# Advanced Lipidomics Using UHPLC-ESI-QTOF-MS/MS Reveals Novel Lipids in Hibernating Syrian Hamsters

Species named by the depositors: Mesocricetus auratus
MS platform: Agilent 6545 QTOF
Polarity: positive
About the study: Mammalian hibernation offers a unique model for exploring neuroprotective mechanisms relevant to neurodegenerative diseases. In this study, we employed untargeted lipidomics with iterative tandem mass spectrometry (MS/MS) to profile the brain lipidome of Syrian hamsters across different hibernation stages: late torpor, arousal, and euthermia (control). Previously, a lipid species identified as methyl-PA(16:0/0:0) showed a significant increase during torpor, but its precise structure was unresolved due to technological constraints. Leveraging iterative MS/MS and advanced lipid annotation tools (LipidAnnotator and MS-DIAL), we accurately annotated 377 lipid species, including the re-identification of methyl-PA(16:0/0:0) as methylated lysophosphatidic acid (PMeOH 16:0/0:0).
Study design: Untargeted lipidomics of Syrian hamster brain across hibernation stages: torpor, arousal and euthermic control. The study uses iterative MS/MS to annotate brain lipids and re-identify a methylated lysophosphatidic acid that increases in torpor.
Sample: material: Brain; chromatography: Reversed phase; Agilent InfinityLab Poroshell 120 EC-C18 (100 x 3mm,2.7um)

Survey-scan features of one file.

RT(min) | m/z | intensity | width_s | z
0.88 | 389.230 | 9.6e2 | 5 | -
0.88 | 550.277 | 9.3e2 | 6 | -
0.88 | 389.172 | 8.8e2 | 9 | -
0.88 | 282.180 | 8.7e2 | 3 | -
0.88 | 455.204 | 8.1e2 | 5 | -
0.88 | 229.155 | 8.0e2 | 3 | -
0.88 | 329.208 | 8.0e2 | 5 | -
0.88 | 433.269 | 6.6e2 | 4 | -
0.88 | 431.264 | 6.5e2 | 8 | -
0.88 | 451.277 | 6.3e2 | 11 | -
0.88 | 393.203 | 6.2e2 | 6 | -
0.88 | 256.191 | 5.8e2 | 8 | -
0.88 | 355.187 | 4.8e2 | 5 | -
0.88 | 397.230 | 4.7e2 | 5 | -
0.88 | 240.167 | 4.6e2 | 6 | -
0.88 | 391.189 | 2.1e3 | 6 | 1
0.88 | 411.285 | 1.9e3 | 11 | 1
0.88 | 427.280 | 1.7e3 | 8 | 1
0.88 | 273.181 | 1.7e3 | 3 | -
0.88 | 252.170 | 1.2e3 | 4 | -
0.88 | 370.258 | 1.1e3 | 7 | -
0.88 | 369.133 | 8.9e2 | 6 | -
0.88 | 528.294 | 8.9e2 | 10 | -
0.88 | 437.194 | 7.3e2 | 9 | -
0.88 | 432.277 | 6.6e2 | 5 | -
0.88 | 301.216 | 6.2e2 | 10 | -
0.88 | 475.302 | 6.0e2 | 6 | -
0.88 | 379.211 | 5.8e2 | 8 | -
0.88 | 439.208 | 5.8e2 | 8 | -
0.88 | 155.107 | 5.7e2 | 7 | -
0.88 | 336.224 | 5.2e2 | 12 | -
0.88 | 404.283 | 4.9e2 | 9 | -
0.88 | 339.195 | 4.9e2 | 5 | -
0.88 | 586.336 | 4.8e2 | 10 | -
0.88 | 467.274 | 4.7e2 | 7 | -
0.91 | 228.196 | 1.4e3 | 6 | -
0.91 | 317.211 | 1.3e3 | 11 | -
0.91 | 315.193 | 1.2e3 | 6 | -
0.91 | 384.295 | 8.9e2 | 8 | -
0.91 | 203.147 | 8.8e2 | 3 | -
0.91 | 161.130 | 7.7e2 | 12 | -
0.91 | 318.274 | 6.8e2 | 3 | -
0.91 | 510.282 | 6.2e2 | 11 | -
0.91 | 544.288 | 5.7e2 | 6 | -
0.91 | 372.275 | 4.9e2 | 9 | -
0.92 | 425.264 | 1.8e3 | 9 | 1
0.92 | 244.227 | 1.6e3 | 3 | -
0.92 | 401.264 | 1.2e3 | 11 | -
0.92 | 442.337 | 1.1e3 | 9 | 1
0.92 | 100.113 | 7.7e2 | 10 | -
0.92 | 400.302 | 7.3e2 | 8 | -
0.92 | 287.206 | 7.0e2 | 23 | -
0.92 | 501.263 | 5.7e2 | 4 | -
0.92 | 435.178 | 5.1e2 | 10 | -
0.92 | 299.200 | 5.0e2 | 9 | -
0.92 | 471.269 | 5.0e2 | 9 | -
0.93 | 409.269 | 1.9e3 | 9 | 1
0.93 | 258.206 | 1.7e3 | 5 | 1
0.93 | 369.204 | 1.7e3 | 13 | -
0.93 | 381.260 | 1.5e3 | 4 | -
0.93 | 297.242 | 1.3e3 | 10 | -
0.93 | 371.149 | 1.3e3 | 6 | -
0.93 | 277.216 | 1.1e3 | 8 | -
0.93 | 385.199 | 7.7e2 | 13 | -
0.93 | 423.245 | 7.4e2 | 7 | -
0.93 | 413.300 | 7.1e2 | 9 | -
0.93 | 449.267 | 6.3e2 | 12 | -
0.93 | 296.230 | 5.7e2 | 10 | -
0.93 | 331.187 | 5.4e2 | 3 | -
0.93 | 364.269 | 5.3e2 | 10 | -
0.93 | 151.112 | 5.2e2 | 15 | -
0.93 | 334.200 | 4.9e2 | 5 | -
0.93 | 250.144 | 4.7e2 | 11 | -
0.93 | 521.357 | 4.5e2 | 2 | -
0.93 | 403.280 | 2.1e3 | 7 | -
0.93 | 391.247 | 2.1e3 | 3 | 1
0.93 | 353.209 | 1.7e3 | 9 | -
0.93 | 393.274 | 1.5e3 | 6 | 1
0.93 | 385.269 | 1.3e3 | 8 | -
0.93 | 323.209 | 1.2e3 | 4 | -
0.93 | 407.250 | 1.2e3 | 6 | -
0.93 | 421.201 | 1.0e3 | 7 | -
0.93 | 365.231 | 9.3e2 | 13 | -
0.93 | 473.286 | 7.6e2 | 9 | -
0.93 | 373.177 | 6.7e2 | 6 | -
0.93 | 405.227 | 6.4e2 | 13 | -
0.93 | 292.190 | 6.3e2 | 7 | -
0.93 | 433.282 | 6.3e2 | 5 | -
0.93 | 556.325 | 6.1e2 | 8 | -
0.93 | 189.134 | 5.8e2 | 12 | -
0.93 | 395.291 | 5.8e2 | 6 | -
0.93 | 341.207 | 5.7e2 | 10 | -
0.93 | 471.307 | 5.4e2 | 8 | -
0.93 | 540.329 | 4.7e2 | 6 | -
0.93 | 366.236 | 4.6e2 | 4 | -
0.94 | 335.220 | 2.1e3 | 10 | -
0.94 | 441.295 | 1.7e3 | 7 | 1
0.94 | 419.276 | 9.1e2 | 12 | -
0.94 | 348.274 | 7.3e2 | 13 | -
0.94 | 149.098 | 5.9e2 | 10 | -
